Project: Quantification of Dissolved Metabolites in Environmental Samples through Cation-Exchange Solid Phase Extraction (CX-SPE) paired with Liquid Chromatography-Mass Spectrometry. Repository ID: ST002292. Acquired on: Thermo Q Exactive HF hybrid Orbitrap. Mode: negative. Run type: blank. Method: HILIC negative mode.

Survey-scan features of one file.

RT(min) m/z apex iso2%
20.02 135.038 7.1e4 -
20.02 164.057 6.4e4 -
20.02 170.047 6.1e4 -
20.02 109.003 5.9e4 -
20.02 167.046 5.2e4 -
20.02 215.068 4.6e4 -
20.02 174.042 3.5e4 -
20.02 134.046 3.5e4 -
20.04 123.067 5.3e4 -
20.04 211.063 3.7e4 -
20.06 114.935 7.7e4 -
20.06 286.891 3.5e4 -
20.09 145.983 3.4e4 -
20.10 199.073 6.7e4 -
20.10 118.004 5.1e4 -
20.10 93.018 3.7e4 -
20.12 61.036 4.4e4 -
20.17 149.082 4.1e4 -
20.20 133.013 5.1e4 -
20.20 231.100 4.2e4 -
20.20 107.060 3.5e4 -
20.22 123.030 6.9e4 -
20.22 114.935 6.8e4 -
20.22 227.172 5.5e4 -
20.22 79.956 3.5e4 -
20.24 173.035 5.5e4 -
20.24 108.027 4.0e4 -
20.25 122.071 6.1e4 -
20.27 234.100 5.2e4 -
20.27 96.032 5.0e4 -
20.27 129.045 4.0e4 -
20.27 143.045 3.4e4 -
20.28 146.072 2.2e5 -
20.28 94.029 1.9e5 -
20.28 84.019 1.8e5 -
20.28 188.057 1.4e5 -
20.28 117.020 1.4e5 -
20.28 141.030 1.1e5 -
20.28 135.067 9.8e4 -
20.28 162.030 9.2e4 -
